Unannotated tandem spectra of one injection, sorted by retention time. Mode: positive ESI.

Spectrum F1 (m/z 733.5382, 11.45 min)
133.079|6.0;137.131|6.0;176.081|6.0;184.074|8.8;294.200|6.3;301.138|5.1;339.295|5.3;341.157|6.0;388.174|6.1;455.297|7.9;512.233|4.6;518.255|7.9;521.302|6.2;560.330|4.3;569.310|5.3;602.282|6.0;627.463|4.6;671.476|6.3;730.388|5.4;731.430|8.9;731.498|6.0;733.546|100.0

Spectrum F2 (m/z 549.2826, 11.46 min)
248.128|1.9;264.268|1.5;266.138|3.2;278.283|3.2;279.288|1.3;433.199|3.8;434.202|1.7;434.246|2.4;435.254|10.6;436.253|3.8;447.218|7.0;448.224|2.0;461.235|4.9;462.241|1.8;506.267|1.4;520.247|3.2;521.291|12.5;522.294|4.2;523.296|1.7;534.524|5.9;547.267|3.2;549.287|100.0

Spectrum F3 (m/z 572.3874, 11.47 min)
174.129|3.1;175.111|2.0;202.123|16.0;203.122|2.1;220.132|5.3;221.117|2.0;230.116|3.0;248.128|11.1;266.138|4.7;267.144|2.1;288.119|4.0;289.120|2.1;348.141|5.1;400.247|16.9;401.251|3.5;460.270|5.5;461.270|2.3;482.181|2.1;512.374|3.7;569.234|9.7;570.232|10.7;572.392|100.0

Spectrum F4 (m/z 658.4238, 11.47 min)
145.072|3.3;201.128|3.6;219.142|7.8;228.140|3.5;229.143|3.7;246.150|13.7;247.134|3.7;256.133|6.6;274.142|11.7;275.145|7.1;292.153|20.7;293.157|6.2;375.152|3.6;426.265|7.6;486.279|14.1;487.288|4.6;538.379|5.5;546.306|4.6;598.406|14.4;599.411|6.8;656.469|4.4;658.430|100.0

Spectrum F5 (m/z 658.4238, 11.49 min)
150.127|3.6;201.133|4.0;219.137|3.8;228.137|14.4;246.149|17.5;247.149|6.6;256.132|6.8;274.145|15.7;275.144|4.9;292.154|14.3;310.165|4.5;314.133|4.7;374.154|3.5;426.262|8.2;486.281|12.4;487.286|5.3;538.388|4.0;546.302|10.2;547.319|3.5;598.405|13.8;599.413|4.8;658.431|100.0

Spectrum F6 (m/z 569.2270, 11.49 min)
174.128|6.5;202.122|30.6;220.134|16.6;248.127|44.1;249.129|6.9;266.140|31.0;267.145|8.3;288.123|8.0;317.172|5.9;348.140|13.5;400.244|26.8;428.194|6.2;433.242|5.3;460.268|21.4;461.239|6.4;470.210|5.5;481.181|8.8;512.372|15.9;513.370|5.4;541.236|11.3;543.236|8.4;569.231|100.0

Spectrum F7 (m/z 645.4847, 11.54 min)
105.068|5.0;127.149|7.9;171.068|6.0;188.133|7.3;224.128|7.6;235.130|4.7;263.124|4.7;266.137|8.6;276.263|9.9;281.129|4.7;312.322|7.2;321.315|7.3;338.337|28.4;339.348|5.7;452.414|7.6;478.320|5.6;587.394|5.1;627.485|5.6;642.463|12.9;643.236|6.6;643.434|23.5;645.492|100.0

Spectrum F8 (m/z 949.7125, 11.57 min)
209.134|6.5;239.152|5.6;313.264|4.0;373.746|6.4;374.237|12.5;475.358|5.1;476.218|5.9;486.357|100.0;487.359|49.1;488.362|8.7;491.344|4.1;561.366|4.3;771.931|5.7;945.550|4.8;945.688|4.6;946.464|4.0;946.689|7.9;947.487|3.9;947.626|6.1

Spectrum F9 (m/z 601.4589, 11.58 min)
145.097|5.5;149.094|8.1;214.154|5.7;237.181|5.5;258.145|5.5;264.205|6.0;374.165|6.9;394.229|5.0;399.203|5.9;507.369|4.9;555.440|5.0;574.423|30.8;575.426|7.3;576.437|6.0;577.432|6.2;584.459|7.5;589.278|6.2;598.426|6.9;598.534|5.0;599.327|5.9;599.413|15.9;601.466|100.0

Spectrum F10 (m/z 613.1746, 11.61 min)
236.101|11.5;433.227|10.6;445.209|8.4;461.232|11.0;487.929|8.2;505.256|19.1;513.169|8.6;515.148|11.8;525.126|11.2;527.127|15.7;533.265|10.5;534.269|9.8;539.144|10.9;584.135|9.0;585.184|17.5;586.191|8.5;587.181|11.1;588.197|9.5;600.157|8.5;610.447|9.5;611.568|12.5;613.181|100.0

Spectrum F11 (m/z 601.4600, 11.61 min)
115.110|5.8;129.069|6.9;256.118|7.1;277.139|7.0;346.243|9.3;374.214|5.2;408.256|5.8;563.385|5.8;574.424|47.0;575.425|22.3;585.472|6.7;598.408|9.2;599.270|4.7;599.409|14.3;599.473|10.4;599.488|13.5;599.635|6.2;601.464|100.0

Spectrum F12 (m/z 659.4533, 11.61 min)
149.129|8.0;163.153|5.3;223.143|9.4;224.151|4.5;269.150|8.6;272.119|5.2;274.146|18.6;275.114|5.3;281.096|8.3;361.255|5.5;362.243|6.6;381.267|7.3;445.281|6.0;487.315|9.6;547.327|5.6;598.754|6.6;599.434|5.9;600.438|8.3;657.306|78.5;657.457|8.6;657.578|6.4;659.458|100.0

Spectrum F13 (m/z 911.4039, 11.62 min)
168.111|5.2;201.126|4.4;344.235|5.6;367.146|5.8;501.345|5.6;517.260|4.1;518.265|4.1;535.275|6.3;537.243|5.7;725.353|3.6;879.721|3.5;883.433|5.7;890.594|4.6;907.609|7.1;909.488|4.8;909.566|5.3;909.641|9.2;909.667|7.0;911.417|100.0

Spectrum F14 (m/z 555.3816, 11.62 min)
95.085|9.8;109.100|6.1;119.084|8.2;137.132|6.5;151.147|9.0;165.168|8.1;193.201|7.2;209.229|11.4;266.276|7.6;278.284|14.0;279.285|9.8;291.305|5.6;305.323|9.8;431.506|7.9;432.254|7.4;534.522|15.0;535.525|8.0;536.449|13.7;536.534|6.2;553.377|7.7;553.414|11.2;555.389|100.0

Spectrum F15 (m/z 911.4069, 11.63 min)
183.061|5.8;187.109|5.9;264.176|6.2;397.230|6.1;491.328|6.3;517.253|7.7;534.264|3.9;535.258|4.9;538.263|9.9;539.262|4.3;571.385|6.0;883.402|4.5;908.682|5.6;909.437|4.3;911.417|100.0

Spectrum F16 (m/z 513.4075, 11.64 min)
195.106|5.7;253.151|5.3;413.274|6.8;441.312|3.6;469.311|3.6;470.344|4.9;510.392|4.7;511.355|31.6;513.412|100.0

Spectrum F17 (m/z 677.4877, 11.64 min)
111.114|5.4;161.132|5.3;195.100|13.6;195.134|5.3;207.101|6.8;233.084|6.1;237.076|5.6;238.079|6.6;279.084|20.8;280.095|5.5;287.161|5.1;288.196|5.4;289.139|6.4;311.291|5.2;349.160|5.3;409.336|6.8;505.269|6.4;617.395|6.3;674.480|5.4;675.412|9.7;675.459|15.6;677.492|100.0

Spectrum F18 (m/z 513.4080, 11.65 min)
137.091|2.8;148.114|2.8;189.058|2.0;219.093|2.2;256.137|2.9;375.736|3.0;413.270|2.0;414.271|3.6;463.834|2.9;511.261|2.6;511.358|25.7;513.411|100.0

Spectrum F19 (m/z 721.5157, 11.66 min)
184.072|9.4;195.114|4.5;313.269|4.4;337.229|4.1;402.236|5.3;413.264|3.4;547.335|3.7;595.382|3.1;634.433|4.9;663.504|3.0;664.517|4.8;703.517|3.1;717.548|4.1;717.570|4.0;718.563|5.9;719.482|7.7;719.632|5.4;721.522|100.0

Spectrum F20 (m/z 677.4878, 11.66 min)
131.086|4.4;189.092|5.3;195.101|5.1;233.083|5.9;243.142|4.3;251.092|4.5;274.150|4.2;279.087|14.6;307.260|3.9;397.345|5.4;449.206|4.1;505.276|7.8;562.327|4.3;565.291|4.2;568.937|4.1;592.899|4.1;610.475|4.1;617.405|8.3;618.403|9.4;674.458|4.0;675.471|4.1;677.494|100.0

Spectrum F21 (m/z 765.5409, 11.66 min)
91.064|5.8;132.119|5.6;163.044|5.6;191.101|5.1;201.089|4.4;219.103|6.6;246.147|6.7;261.111|5.7;265.108|9.1;283.122|14.2;313.279|4.5;314.285|4.9;323.110|7.7;402.272|7.6;418.378|5.9;595.910|5.8;645.459|4.6;761.495|9.4;761.579|6.1;763.463|16.3;763.517|14.0;765.549|100.0

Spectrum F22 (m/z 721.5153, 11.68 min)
105.070|4.4;117.098|4.5;137.097|2.9;146.136|3.6;171.065|3.1;184.073|3.5;191.102|6.2;276.206|4.0;379.226|2.5;396.379|5.2;440.311|2.4;442.745|3.8;458.325|3.7;536.289|2.8;551.264|4.3;664.498|2.5;717.567|3.2;718.444|3.6;719.459|10.3;719.507|5.4;719.626|4.9;721.521|100.0

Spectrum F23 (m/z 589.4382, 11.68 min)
133.088|6.3;256.297|6.7;258.189|7.3;262.252|5.1;289.243|7.7;304.158|5.9;312.200|4.9;352.252|5.2;461.227|6.0;479.243|8.0;489.261|6.5;492.888|6.5;571.464|6.8;572.539|9.4;586.390|4.0;586.440|8.7;586.519|4.3;587.287|5.1;587.405|10.8;589.443|100.0

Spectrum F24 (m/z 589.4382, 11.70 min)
94.074|5.9;113.062|6.3;115.080|5.6;129.056|6.5;153.049|6.3;193.051|5.6;215.086|6.1;243.119|5.9;258.150|5.6;313.273|5.3;337.165|6.3;338.169|5.1;353.240|4.5;366.272|4.3;428.316|9.1;527.326|4.7;576.336|4.2;586.423|4.3;587.407|10.1;587.460|6.6;587.547|6.0;589.442|100.0

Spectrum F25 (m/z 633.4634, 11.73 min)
200.099|3.5;223.158|2.8;243.118|4.0;255.203|3.2;269.146|6.0;305.241|2.9;311.296|2.3;353.199|2.5;421.231|2.3;507.330|2.5;533.253|5.2;561.284|9.8;562.285|4.1;563.302|3.8;577.466|2.3;589.278|3.5;604.510|2.8;605.373|3.0;618.459|2.2;631.418|6.3;631.493|3.3;633.468|100.0

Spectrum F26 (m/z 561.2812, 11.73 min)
236.240|3.1;262.254|2.6;283.173|3.0;316.370|3.5;445.237|5.1;460.229|3.7;461.239|4.3;473.234|4.1;473.327|3.4;474.246|7.9;475.237|4.9;476.233|4.1;505.259|4.0;515.242|4.0;533.256|25.4;534.256|9.6;546.260|3.5;553.237|3.8;558.438|4.3;559.326|4.3;559.383|6.8;561.286|100.0

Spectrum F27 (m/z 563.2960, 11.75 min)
433.199|6.7;434.253|3.0;435.254|7.4;436.254|4.5;447.216|5.2;448.220|3.3;461.233|3.9;462.239|4.5;474.234|3.7;476.300|3.0;507.272|6.7;508.281|3.8;517.257|2.9;532.247|4.1;533.258|7.7;534.260|10.2;535.269|17.1;535.303|16.1;536.301|7.1;561.285|37.1;561.398|3.2;563.301|100.0

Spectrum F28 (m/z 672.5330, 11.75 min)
111.078|21.6;177.110|20.2;219.098|20.9;233.086|22.4;251.098|24.6;261.080|17.9;261.210|25.0;279.084|28.0;280.091|19.8;391.204|21.3;409.217|21.6;426.389|22.4;529.375|36.6;530.411|20.9;574.535|21.3;612.465|29.1;617.401|18.3;655.503|17.9;656.557|24.3;670.425|17.2;670.502|21.6;672.535|100.0

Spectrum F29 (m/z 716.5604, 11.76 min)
135.082|29.3;145.098|29.8;167.076|27.6;207.139|21.8;230.110|25.8;264.105|25.8;265.254|25.3;291.235|32.0;293.136|34.7;302.710|31.1;520.294|26.7;534.264|26.7;535.273|59.6;549.491|27.1;608.345|25.3;699.549|40.5;712.392|27.6;713.365|32.0;713.458|39.1;714.366|31.6;714.437|39.1;716.568|100.0

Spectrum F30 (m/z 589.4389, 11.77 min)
142.062|3.2;147.066|3.2;149.065|4.1;156.072|8.0;186.084|3.7;193.047|4.0;193.113|5.4;211.062|4.3;335.226|4.4;405.210|3.5;419.232|3.5;479.262|4.4;480.262|3.6;481.288|3.7;503.246|10.0;504.245|5.5;549.280|3.7;550.317|3.9;561.287|7.3;586.286|5.3;586.383|4.4;589.444|100.0

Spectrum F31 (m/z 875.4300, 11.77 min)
279.208|1.4;313.267|1.0;425.347|1.0;435.254|1.6;461.227|2.3;493.158|1.4;517.261|2.4;518.254|1.4;535.264|2.4;549.245|1.1;575.295|1.3;685.339|1.3;725.391|1.6;813.283|1.4;847.452|2.7;848.455|1.6;850.436|1.1;872.531|1.3;872.759|1.1;873.417|2.6;873.618|2.1;875.436|100.0

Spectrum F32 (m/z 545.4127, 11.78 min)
142.060|5.4;155.071|3.9;188.103|13.8;319.202|11.9;345.151|5.9;517.359|7.1;524.529|3.9;542.524|4.9;543.382|6.1;543.445|4.5;545.414|100.0

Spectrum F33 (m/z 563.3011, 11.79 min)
433.204|3.3;434.209|1.2;434.246|4.4;435.255|12.9;436.258|4.0;447.219|14.2;448.222|3.6;461.234|5.3;462.239|3.7;463.243|1.1;489.266|1.3;507.277|5.7;508.279|1.6;517.260|4.5;518.264|1.3;534.262|5.6;535.300|16.9;536.280|4.9;536.305|7.1;537.309|1.6;548.278|1.1;563.305|100.0

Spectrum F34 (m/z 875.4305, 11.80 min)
105.067|0.6;191.108|0.7;204.156|0.5;447.214|0.5;457.351|0.7;461.233|0.9;462.236|1.8;463.242|0.5;507.264|0.6;517.256|0.7;518.263|0.6;535.272|0.9;537.263|0.5;575.301|0.5;686.344|0.6;725.365|0.6;818.400|0.5;847.450|1.2;848.445|1.1;873.106|0.5;873.580|1.6;875.438|100.0

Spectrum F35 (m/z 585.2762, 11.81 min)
109.099|20.3;177.088|23.0;186.087|21.6;191.106|24.0;193.118|14.0;236.236|21.6;237.242|15.7;267.292|16.7;315.182|18.1;352.804|14.5;381.250|14.5;433.335|20.8;441.318|29.9;447.259|14.2;469.347|15.4;564.533|32.1;565.541|17.9;566.548|20.8;567.595|14.0;569.844|15.4;582.279|15.2;585.281|100.0

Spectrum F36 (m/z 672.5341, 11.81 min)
105.093|15.4;121.070|16.2;137.101|14.7;149.106|14.7;191.071|16.5;240.091|14.9;243.170|20.0;283.198|17.0;303.212|14.4;370.083|18.0;409.223|16.0;423.358|17.5;441.306|16.7;452.198|16.0;456.297|22.0;529.364|16.0;611.464|18.7;644.466|17.7;656.517|16.0;669.328|14.7;669.604|22.3;672.542|100.0

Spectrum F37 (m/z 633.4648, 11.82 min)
155.070|1.9;171.063|1.1;193.163|1.3;243.116|1.5;287.137|1.8;381.188|2.6;447.223|1.4;449.267|1.3;460.223|2.0;461.234|2.4;507.344|1.3;517.266|1.2;521.311|1.7;523.296|1.2;533.248|2.7;547.371|1.5;561.287|8.4;562.284|2.9;563.290|2.5;630.491|1.7;631.435|2.3;633.469|100.0

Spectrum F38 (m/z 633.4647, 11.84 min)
127.037|1.1;142.062|1.7;145.095|1.1;155.068|2.0;171.064|1.3;179.142|1.8;183.101|1.4;200.100|2.1;243.116|1.8;262.246|1.2;356.047|1.1;435.240|1.4;461.217|1.1;534.264|2.0;550.261|3.1;552.268|1.5;561.285|4.6;562.285|2.3;604.366|1.1;618.516|1.2;631.432|2.6;633.470|100.0

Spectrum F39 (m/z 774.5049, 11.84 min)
178.074|9.3;185.141|8.8;231.100|7.4;262.179|11.5;277.110|11.6;280.169|11.2;288.159|14.3;295.116|9.5;306.176|9.3;334.164|19.8;344.169|7.2;511.268|14.4;567.250|8.2;605.386|7.4;662.367|7.4;713.476|11.5;714.491|11.9;715.485|22.4;717.456|8.8;771.620|7.6;772.502|14.7;774.509|100.0

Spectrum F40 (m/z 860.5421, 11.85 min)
111.085|6.3;184.071|7.4;200.104|6.1;315.155|7.4;332.184|8.0;378.189|9.5;415.170|7.8;416.177|9.6;441.298|100.0;442.300|52.2;445.320|6.0;471.231|10.5;489.226|6.7;539.275|7.7;563.231|7.6;628.375|6.7;695.365|6.3;782.537|6.7;799.536|6.4;800.532|6.3;858.530|17.3;860.549|66.3

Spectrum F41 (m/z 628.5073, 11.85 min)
119.091|29.2;121.063|56.4;133.091|34.0;155.066|26.3;165.088|34.4;175.129|27.8;291.232|40.7;326.072|31.6;349.197|37.8;359.205|56.9;461.225|33.5;485.343|53.6;486.361|31.6;515.278|26.8;535.264|29.2;550.263|100.0;551.254|39.2;581.400|39.2;611.483|27.8;626.416|32.1;626.455|45.5;628.516|93.8

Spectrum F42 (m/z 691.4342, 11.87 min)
161.094|7.7;204.142|6.6;205.087|17.3;251.091|43.3;252.096|11.2;269.102|8.8;307.159|6.8;405.214|6.7;407.164|6.4;451.268|7.2;480.336|7.4;519.290|7.2;520.300|7.7;579.311|5.7;580.344|7.2;610.479|7.3;631.417|11.5;632.458|7.9;688.341|6.4;688.474|15.6;689.486|11.7;691.439|100.0

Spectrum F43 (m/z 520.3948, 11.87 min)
49.972|6.3;133.102|6.2;134.099|4.9;149.095|9.7;163.115|7.8;180.150|6.4;190.125|9.1;192.140|4.9;208.053|5.3;209.121|9.1;250.142|17.2;251.149|11.8;271.157|14.7;279.135|9.3;296.155|13.2;305.227|6.2;408.270|11.1;461.251|7.3;517.366|9.5;517.442|8.2;518.373|8.9;520.398|100.0

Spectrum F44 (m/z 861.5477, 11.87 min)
163.110|14.0;219.176|8.8;360.175|7.7;415.177|31.3;416.176|7.5;441.298|100.0;442.300|19.8;443.308|9.8;471.240|17.8;527.300|30.6;528.298|7.4;565.236|8.9;583.364|8.1;637.296|12.9;693.368|14.6;694.359|12.4;695.378|7.1;731.418|12.2;749.422|27.0;750.432|13.0;859.545|9.8;861.548|9.3

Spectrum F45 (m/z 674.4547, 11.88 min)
118.120|14.5;133.084|15.5;148.085|14.5;200.104|21.7;239.086|17.9;287.144|19.8;335.220|15.0;356.253|22.1;421.259|28.3;474.349|15.7;477.319|26.9;529.373|20.7;530.379|19.5;548.535|14.8;551.369|16.4;644.466|15.2;655.519|20.9;671.518|18.8;672.343|17.6;672.473|15.5;672.544|50.2;674.460|100.0

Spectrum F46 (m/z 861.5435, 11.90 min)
163.111|16.8;267.120|21.1;415.174|100.0;416.179|16.5;441.297|42.8;442.299|28.2;471.237|70.3;472.241|22.9;473.238|9.9;527.300|92.3;528.301|30.5;563.231|14.1;583.360|23.0;637.303|33.1;638.302|11.4;675.350|21.9;693.366|41.5;694.366|26.3;731.417|29.0;749.428|42.6;750.425|17.2;861.550|21.1

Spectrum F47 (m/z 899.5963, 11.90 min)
146.119|6.7;173.097|4.2;191.106|7.1;197.857|5.1;203.143|5.7;205.114|4.9;219.175|100.0;220.178|29.1;221.185|3.6;261.181|3.8;340.339|4.8;503.236|14.1;542.446|4.7;565.249|3.6;581.286|10.9;582.271|4.9;623.294|4.6;625.265|9.2;681.416|4.4;888.408|4.7;896.626|7.2;899.600|73.6

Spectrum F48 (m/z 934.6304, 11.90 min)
219.173|14.0;415.175|64.6;416.181|15.8;471.240|63.2;472.246|19.6;527.302|38.5;528.298|19.5;563.228|15.6;564.234|10.1;581.240|17.8;583.365|15.0;619.287|15.5;639.424|15.7;640.429|8.2;675.344|12.6;693.365|10.6;731.414|20.0;749.427|26.8;750.423|12.9;805.493|17.6;806.484|8.7;934.640|100.0

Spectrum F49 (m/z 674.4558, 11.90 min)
105.073|21.8;109.100|15.6;149.095|20.9;169.046|16.1;239.084|15.1;250.146|19.9;269.096|19.9;275.228|15.3;294.134|18.0;335.220|40.3;356.264|19.9;361.230|17.3;391.272|22.3;421.256|26.1;477.316|17.3;529.395|27.3;530.387|14.1;587.295|15.1;655.519|16.6;657.538|18.7;672.538|36.5;674.461|100.0

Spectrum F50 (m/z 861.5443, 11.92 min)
149.059|17.1;163.111|24.2;267.122|13.3;415.176|100.0;416.177|21.7;441.295|42.1;442.300|13.6;471.238|98.7;472.241|19.3;527.299|94.3;528.305|39.5;529.302|16.0;619.291|17.8;637.300|29.6;675.353|27.0;676.362|13.7;693.363|77.4;694.364|23.0;731.414|24.7;732.422|19.3;749.425|45.2;750.429|23.6

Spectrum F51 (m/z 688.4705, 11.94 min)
187.075|17.8;205.085|33.9;215.074|11.3;223.096|16.6;233.079|46.0;234.083|15.8;251.091|100.0;252.097|23.6;269.101|63.0;270.105|15.9;307.155|13.6;308.151|14.6;325.163|19.6;459.266|12.0;464.235|10.0;519.293|27.2;571.387|16.7;579.316|17.0;631.418|31.5;632.418|19.9;686.462|32.0;688.473|88.3

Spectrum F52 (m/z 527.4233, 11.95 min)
219.101|3.9;259.083|5.1;347.145|5.4;359.250|3.4;525.238|6.1;525.280|6.8;525.424|4.6;527.428|100.0

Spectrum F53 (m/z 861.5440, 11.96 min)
360.181|10.4;415.177|20.6;441.297|100.0;442.303|46.1;471.240|22.5;472.250|17.7;527.294|39.4;637.302|12.5;664.623|10.2;675.364|14.1;691.449|11.0;693.360|18.8;694.364|15.9;731.423|13.7;749.427|23.9;751.430|10.3;787.455|10.6;800.536|16.5;858.528|16.6;858.652|15.0;859.561|16.3;861.550|25.0

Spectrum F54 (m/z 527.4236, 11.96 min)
188.052|4.7;225.159|7.4;250.075|7.0;260.180|6.7;398.294|5.1;524.279|4.7;525.289|5.2;525.352|4.2;525.383|6.7;527.426|100.0

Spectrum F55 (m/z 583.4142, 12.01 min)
57.983|8.4;121.066|15.7;151.075|16.3;161.060|29.4;179.070|39.3;189.049|12.5;197.077|14.3;207.065|24.7;225.076|100.0;226.084|8.0;281.139|53.2;299.148|24.8;315.177|10.9;329.121|8.4;337.199|11.5;338.203|11.8;371.224|8.4;411.276|29.5;412.283|16.1;527.231|8.7;580.284|8.2;581.394|10.9

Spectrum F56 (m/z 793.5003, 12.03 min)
165.092|7.3;184.075|13.7;234.131|8.0;257.185|5.8;276.269|7.0;313.269|5.8;344.191|7.3;380.171|9.0;383.120|10.2;392.441|8.1;481.274|14.7;483.355|6.1;535.329|8.2;550.260|7.3;681.390|11.7;682.396|8.5;776.667|8.5;789.658|9.0;790.533|6.1;791.454|8.0;791.542|14.8;793.505|100.0

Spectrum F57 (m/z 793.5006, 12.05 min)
51.911|3.8;184.074|10.7;197.066|3.8;222.164|3.4;273.110|3.4;323.107|3.7;335.218|4.2;369.151|3.9;423.198|4.7;481.276|18.4;482.278|7.4;513.332|7.1;514.340|5.5;514.458|3.4;534.263|4.1;535.238|4.6;535.324|10.8;536.332|7.3;785.493|3.5;790.619|4.0;791.519|6.6;793.509|100.0

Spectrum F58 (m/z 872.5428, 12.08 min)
135.115|9.7;248.166|8.2;301.227|8.2;308.171|8.3;326.174|11.3;344.190|12.4;345.190|11.3;354.172|11.7;372.183|16.5;390.196|10.3;605.400|10.3;700.398|12.0;701.387|8.7;756.463|9.0;812.526|27.2;813.549|12.9;814.565|10.0;815.566|8.6;856.600|8.6;869.618|10.5;870.569|8.6;872.546|100.0

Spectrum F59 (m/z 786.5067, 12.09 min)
184.072|19.8;188.119|8.1;272.164|11.3;273.160|8.1;282.154|14.9;292.149|8.9;318.166|8.4;323.155|9.6;328.151|11.9;346.160|22.6;364.167|9.6;544.796|7.8;666.459|7.9;674.384|10.9;706.564|8.9;726.486|19.3;727.520|13.4;728.520|9.0;729.502|8.1;784.295|8.6;784.357|8.9;786.512|100.0

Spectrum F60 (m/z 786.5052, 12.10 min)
184.074|8.1;272.168|7.2;282.146|11.0;284.168|8.2;300.161|17.9;318.167|16.5;328.158|8.1;346.165|20.3;347.169|10.8;364.173|9.2;365.189|10.4;531.293|6.6;593.405|5.9;666.466|7.2;667.463|8.1;668.465|6.4;726.492|12.5;727.515|13.8;728.536|7.5;731.475|6.5;783.488|6.2;786.513|100.0

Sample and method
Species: Cyanobacteria
Mass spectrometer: maXis
Preparation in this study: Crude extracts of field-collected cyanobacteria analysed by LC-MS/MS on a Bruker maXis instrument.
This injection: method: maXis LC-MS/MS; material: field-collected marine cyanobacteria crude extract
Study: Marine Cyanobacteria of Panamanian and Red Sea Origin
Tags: cyanobacteria
